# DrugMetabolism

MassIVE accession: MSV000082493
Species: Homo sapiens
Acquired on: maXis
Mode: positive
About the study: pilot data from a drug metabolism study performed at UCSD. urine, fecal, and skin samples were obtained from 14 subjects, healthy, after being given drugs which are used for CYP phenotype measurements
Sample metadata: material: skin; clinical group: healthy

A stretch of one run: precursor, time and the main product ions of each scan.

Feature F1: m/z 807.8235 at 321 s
|MZ|rel_int|
|---|---|
|807.8242|999|
|804.5168|200|
|805.8447|152|
|805.5159|140|
|803.5116|140|
|806.1700|126|
|311.2938|124|
|805.5577|116|
|133.0867|44|
|800.4993|42|
|184.0739|36|
|188.1026|33|
|365.1356|29|
|421.2465|29|
|805.4457|27|
|177.1117|26|
|426.2462|26|
|782.3533|24|
|464.3349|23|
|806.3217|23|
|804.4283|22|
|117.0794|21|

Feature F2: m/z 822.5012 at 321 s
|MZ|rel_int|
|---|---|
|822.5003|999|
|819.5759|227|
|820.5101|163|
|819.4563|126|
|820.5784|113|
|483.3712|107|
|820.8481|90|
|312.3065|84|
|133.0854|80|
|337.1054|77|
|479.2624|70|
|467.3225|61|
|818.5469|61|
|413.3537|60|
|818.6002|57|
|480.2657|56|
|124.0754|50|
|283.2592|50|
|414.1771|50|
|623.8055|50|
|819.9983|50|
|101.0999|47|

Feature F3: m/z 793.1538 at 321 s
|MZ|rel_int|
|---|---|
|793.1480|999|
|791.4904|189|
|311.2962|124|
|312.2992|73|
|791.5410|60|
|337.1084|54|
|789.4897|53|
|790.5574|44|
|481.2712|43|
|789.5308|40|
|144.0790|31|
|789.8502|30|
|277.1547|29|
|601.3108|28|
|117.0853|26|
|791.1694|25|
|133.0850|25|
|781.9537|24|
|133.0657|23|
|321.2374|23|
|377.2159|22|
|787.3305|22|

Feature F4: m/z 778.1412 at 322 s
|MZ|rel_int|
|---|---|
|778.1424|999|
|776.4857|235|
|311.2920|173|
|775.5058|55|
|177.1115|47|
|312.2996|40|
|463.3166|35|
|133.0814|28|
|421.2416|28|
|210.1175|26|
|232.1295|26|
|775.9647|26|
|774.5303|25|
|144.0753|24|
|774.4760|24|
|365.1303|23|
|166.0897|22|
|235.0982|21|
|89.0562|21|
|742.7653|18|
|774.4379|18|
|774.8366|18|

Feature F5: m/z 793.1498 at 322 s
|MZ|rel_int|
|---|---|
|793.1478|999|
|791.4962|195|
|791.1672|178|
|311.2945|148|
|789.5121|115|
|790.5297|98|
|790.4939|65|
|312.2970|48|
|188.1015|42|
|435.2234|41|
|764.5250|41|
|791.2248|40|
|365.1340|39|
|771.8957|38|
|322.2480|37|
|337.1002|36|
|177.1084|36|
|254.1329|36|
|111.1180|35|
|774.5330|35|
|483.7868|34|
|699.8741|33|

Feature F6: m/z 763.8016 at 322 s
|MZ|rel_int|
|---|---|
|763.7975|999|
|311.2960|234|
|761.8083|152|
|762.1454|121|
|761.4926|68|
|166.0865|53|
|760.4827|32|
|312.2981|29|
|210.1192|29|
|133.0824|27|
|177.1134|26|
|221.1269|23|
|188.0992|22|
|89.0590|20|
|757.1420|19|
|117.0862|18|
|232.1191|16|
|760.1609|16|
|312.2470|16|
|761.1532|16|
|573.3421|15|
|713.1777|15|

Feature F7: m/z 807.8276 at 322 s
|MZ|rel_int|
|---|---|
|804.5152|999|
|805.0200|579|
|807.8222|484|
|805.5188|423|
|806.0190|260|
|311.2950|111|
|803.5446|108|
|806.1714|100|
|365.1382|92|
|805.0933|88|
|133.0816|86|
|778.1403|79|
|463.3184|73|
|803.9636|70|
|337.1100|67|
|312.2988|66|
|749.4631|56|
|495.3336|51|
|165.0496|49|
|578.1364|49|
|732.6602|49|
|804.0773|48|

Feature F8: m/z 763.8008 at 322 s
|MZ|rel_int|
|---|---|
|763.7996|999|
|762.1442|197|
|311.2947|127|
|761.8062|121|
|761.5168|64|
|760.4843|57|
|312.2979|41|
|177.1126|38|
|117.0871|25|
|756.4641|23|
|166.0924|21|
|760.4400|20|
|89.0556|19|
|557.3709|17|
|343.7513|17|
|343.2408|16|
|397.2075|16|
|409.7909|14|
|759.9593|14|
|736.4356|14|
|133.0811|14|
|715.4412|14|

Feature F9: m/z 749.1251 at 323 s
|MZ|rel_int|
|---|---|
|749.1218|999|
|747.4679|192|
|311.2964|126|
|747.1315|86|
|312.2989|37|
|133.0888|32|
|745.5004|31|
|746.5466|26|
|166.0940|25|
|365.1348|25|
|745.3967|24|
|746.5076|22|
|746.1337|20|
|221.1421|18|
|747.0511|18|
|117.0863|17|
|87.0439|16|
|210.1168|16|
|232.1286|16|
|427.3579|14|
|223.1379|13|
|399.3553|13|

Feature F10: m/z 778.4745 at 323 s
|MZ|rel_int|
|---|---|
|778.4800|999|
|311.2940|291|
|337.1064|208|
|776.8234|162|
|775.5765|156|
|775.4631|154|
|133.0880|136|
|243.1796|102|
|312.3089|88|
|775.5164|82|
|89.0567|77|
|776.5255|68|
|771.5069|66|
|421.2336|65|
|454.2604|65|
|613.4968|62|
|322.2528|60|
|335.2491|60|
|365.1422|60|
|486.3231|60|
|739.5237|60|
|455.3281|59|

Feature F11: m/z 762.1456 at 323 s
|MZ|rel_int|
|---|---|
|311.2943|999|
|760.4841|598|
|759.4907|541|
|762.1473|434|
|759.4211|357|
|758.4159|348|
|177.1103|241|
|760.1234|229|
|337.1056|223|
|133.0829|217|
|758.9146|214|
|221.1445|205|
|89.0571|202|
|445.2328|202|
|760.5387|187|
|115.0721|181|
|339.2237|181|
|758.8400|152|
|338.1083|146|
|758.5197|143|
|756.4811|137|
|393.3052|128|

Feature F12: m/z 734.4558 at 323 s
|MZ|rel_int|
|---|---|
|734.4486|999|
|311.2954|241|
|732.8016|150|
|732.4572|110|
|312.2976|45|
|731.4880|40|
|177.1094|40|
|365.1346|33|
|365.2596|33|
|313.3027|27|
|732.5212|24|
|124.0763|23|
|133.0810|21|
|355.3198|21|
|188.1007|20|
|166.0852|18|
|731.1456|18|
|727.1254|17|
|153.0894|15|
|421.2360|15|
|732.5983|15|
|337.1028|15|

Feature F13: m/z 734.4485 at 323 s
|MZ|rel_int|
|---|---|
|734.4479|999|
|732.7950|201|
|732.4617|152|
|311.2951|139|
|731.5164|42|
|574.4701|26|
|133.0832|23|
|312.2946|23|
|188.1009|20|
|727.1107|20|
|177.1123|20|
|731.4672|18|
|556.4564|17|
|731.1449|15|
|117.0887|15|
|210.1128|14|
|732.3509|13|
|313.3002|13|
|726.7878|12|
|575.4722|12|
|557.4387|12|
|400.3324|12|

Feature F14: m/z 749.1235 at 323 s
|MZ|rel_int|
|---|---|
|749.1250|999|
|747.4791|150|
|311.2970|105|
|747.1398|85|
|210.1222|57|
|312.2949|51|
|144.0714|40|
|745.8071|36|
|734.4254|32|
|189.0962|30|
|407.2335|29|
|365.1219|28|
|745.5417|27|
|217.1050|24|
|365.2642|24|
|720.1139|23|
|741.4655|23|
|743.6700|23|
|471.2784|22|
|728.2548|21|
|331.8598|21|
|193.1024|20|

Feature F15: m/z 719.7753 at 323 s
|MZ|rel_int|
|---|---|
|719.7732|999|
|311.2946|160|
|717.7870|134|
|718.1224|131|
|717.4634|54|
|89.0546|37|
|716.4564|34|
|133.0854|33|
|177.1137|33|
|312.3018|32|
|717.5088|31|
|210.1178|25|
|144.0770|23|
|221.1375|23|
|337.1112|21|
|716.4128|18|
|704.7728|17|
|313.2953|15|
|383.2474|13|
|717.6541|12|
|712.4414|12|
|232.1266|11|

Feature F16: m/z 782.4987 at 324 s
|MZ|rel_int|
|---|---|
|782.5017|999|
|780.5166|142|
|780.0262|135|
|779.5371|124|
|778.4681|88|
|734.4537|86|
|779.1407|78|
|779.4768|68|
|778.8087|65|
|177.1148|59|
|322.8635|49|
|338.1149|47|
|735.1007|44|
|144.0750|43|
|365.1378|42|
|778.7620|42|
|780.8135|39|
|467.2874|36|
|780.5615|36|
|526.1892|36|
|283.2617|34|
|734.4026|34|

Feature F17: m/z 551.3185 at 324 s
|MZ|rel_int|
|---|---|
|551.3190|999|
|549.2971|52|
|549.3784|51|
|477.2485|34|
|450.2690|27|
|495.2678|25|
|548.3672|24|
|449.2561|19|
|451.2696|18|
|298.3495|17|
|493.2452|16|
|223.0686|14|
|421.1887|13|
|307.1005|13|
|497.8646|12|
|548.4014|12|
|161.0652|12|
|273.1894|11|
|449.3149|11|
|252.1643|11|
|303.2327|11|
|478.2581|11|

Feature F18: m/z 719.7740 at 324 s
|MZ|rel_int|
|---|---|
|719.7725|999|
|311.2936|145|
|718.1202|139|
|717.7812|104|
|716.4615|89|
|717.4646|58|
|716.9681|40|
|133.0831|38|
|177.1138|32|
|265.1692|29|
|89.0548|22|
|312.3017|21|
|166.0928|21|
|210.1112|21|
|712.4491|20|
|221.1411|18|
|222.1433|17|
|613.3654|13|
|641.9195|12|
|712.1068|12|
|243.1576|12|
|254.1414|12|

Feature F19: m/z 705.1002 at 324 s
|MZ|rel_int|
|---|---|
|705.0972|999|
|311.2953|170|
|703.4470|125|
|703.1114|58|
|133.0840|37|
|312.3015|35|
|365.1378|34|
|89.0545|26|
|701.4720|23|
|702.4744|19|
|144.0739|18|
|697.4566|17|
|210.1163|15|
|551.3044|15|
|223.1315|14|
|343.2497|14|
|313.2928|13|
|702.1436|13|
|545.3008|12|
|124.0801|11|
|527.3507|11|
|421.2368|10|

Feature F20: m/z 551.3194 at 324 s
|MZ|rel_int|
|---|---|
|551.3199|999|
|549.3031|93|
|477.2452|36|
|549.3574|34|
|478.2460|18|
|449.2474|17|
|495.2473|15|
|548.3768|14|
|431.3084|13|
|420.3518|13|
|249.1198|12|
|299.0433|12|
|450.2685|12|
|507.3396|12|
|445.2432|12|
|515.3027|12|
|99.1138|11|
|192.1088|11|
|452.2752|10|
|475.2289|10|
|548.3304|10|
|549.0614|10|

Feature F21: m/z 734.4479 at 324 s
|MZ|rel_int|
|---|---|
|734.4473|999|
|311.2929|213|
|732.8016|211|
|731.4791|191|
|732.4659|177|
|166.0857|137|
|365.1351|124|
|705.0943|93|
|133.0846|88|
|719.4407|88|
|312.3048|83|
|337.1033|78|
|89.0541|74|
|731.5400|72|
|691.0900|64|
|691.0588|60|
|313.3085|55|
|225.2624|54|
|377.2125|51|
|574.4861|50|
|715.5043|48|
|333.1850|46|

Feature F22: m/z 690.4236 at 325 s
|MZ|rel_int|
|---|---|
|690.4220|999|
|311.2936|197|
|688.7731|148|
|688.4388|89|
|687.4652|28|
|312.3012|26|
|89.0552|26|
|232.1297|24|
|687.5073|23|
|133.0831|23|
|683.0961|19|
|144.0733|19|
|676.0887|18|
|177.1111|18|
|166.0889|17|
|337.1179|16|
|682.7231|12|
|210.1124|12|
|321.7271|12|

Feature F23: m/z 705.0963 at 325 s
|MZ|rel_int|
|---|---|
|705.0974|999|
|703.4493|194|
|311.2942|174|
|365.1359|100|
|703.1159|51|
|166.0903|45|
|89.0572|40|
|701.4779|39|
|217.1005|35|
|312.2999|33|
|701.4382|33|
|254.1463|30|
|387.2844|29|
|690.4281|28|
|232.1316|28|
|337.0880|27|
|703.0731|27|
|703.3722|26|
|179.1524|26|
|702.1238|23|
|133.0813|22|
|309.1680|22|

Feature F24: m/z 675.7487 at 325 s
|MZ|rel_int|
|---|---|
|675.7476|999|
|311.2967|217|
|673.4833|95|
|674.0957|74|
|365.1344|68|
|673.7568|57|
|312.2993|51|
|177.1110|50|
|337.1059|47|
|188.1035|36|
|672.4352|36|
|133.0811|31|
|672.4721|30|
|124.0790|29|
|221.1383|28|
|321.2382|25|
|668.4207|24|
|144.0724|21|
|338.1120|21|
|313.3026|19|
|178.1086|18|
|661.4471|18|

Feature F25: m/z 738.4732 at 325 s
|MZ|rel_int|
|---|---|
|738.4755|999|
|735.5218|566|
|736.5284|300|
|735.9937|114|
|365.1339|102|
|133.0811|79|
|735.4222|79|
|309.2896|76|
|734.4960|48|
|734.7769|46|
|735.5945|46|
|736.9072|46|
|410.2651|42|
|313.3320|39|
|718.9397|39|
|337.0966|38|
|423.3112|38|
|477.2917|38|
|735.1294|38|
|263.1533|37|
|573.3834|36|
|690.7645|36|

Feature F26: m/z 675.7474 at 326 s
|MZ|rel_int|
|---|---|
|675.7477|999|
|672.4369|535|
|672.9372|407|
|673.4399|252|
|311.2950|170|
|673.7562|150|
|674.0989|107|
|365.1340|75|
|673.9386|64|
|337.1021|40|
|312.3010|37|
|133.0818|32|
|89.0541|32|
|177.1128|29|
|144.0698|27|
|210.1181|27|
|657.3819|26|
|221.1389|23|
|254.1460|23|
|660.7502|23|
|668.0689|19|
|97.0960|19|

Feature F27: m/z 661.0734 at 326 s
|MZ|rel_int|
|---|---|
|661.0718|999|
|311.2933|228|
|659.4218|88|
|659.0860|61|
|312.2973|58|
|133.0844|36|
|166.0865|34|
|89.0562|33|
|177.1137|25|
|276.1570|22|
|236.1473|20|
|658.0975|20|
|657.4510|19|
|279.8229|18|
|233.0780|16|
|653.4152|15|
|421.2419|15|
|144.0739|14|
|352.2426|13|
|344.2677|13|

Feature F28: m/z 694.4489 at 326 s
|MZ|rel_int|
|---|---|
|694.4457|999|
|691.4905|348|
|690.7580|172|
|692.4918|155|
|691.0964|110|
|691.4315|61|
|691.9755|57|
|311.2928|56|
|690.4173|47|
|692.3781|43|
|177.1099|43|
|675.7460|29|
|692.8824|28|
|690.0731|24|
|683.4622|23|
|210.1161|21|
|155.0956|20|
|89.0550|19|
|333.1997|17|
|125.0537|17|
|684.4951|17|
|284.1369|16|

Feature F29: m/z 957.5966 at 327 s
|MZ|rel_int|
|---|---|
|957.5953|999|
|955.1191|158|
|955.6163|152|
|311.2945|118|
|177.1135|22|
|953.6593|21|
|312.2977|21|
|509.3445|20|
|954.6290|17|
|953.6265|15|
|166.0866|14|
|956.0242|13|
|133.0807|12|
|955.0204|10|
|531.3549|10|
|443.3109|10|
|926.0859|10|
|955.4417|10|
|355.3210|10|
|953.5568|10|
|293.2174|9|
|732.3023|9|

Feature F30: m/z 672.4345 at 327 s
|MZ|rel_int|
|---|---|
|672.4344|999|
|669.9536|117|
|670.4546|95|
|133.0815|59|
|669.5081|53|
|177.1094|40|
|144.0745|32|
|311.2956|30|
|669.4578|26|
|166.0870|26|
|670.5212|25|
|276.1566|22|
|633.5911|21|
|508.4156|20|
|670.3832|20|
|670.8636|18|
|117.0828|17|
|279.8225|17|
|254.1501|16|
|90.0573|15|
|89.0532|14|
|661.9492|14|
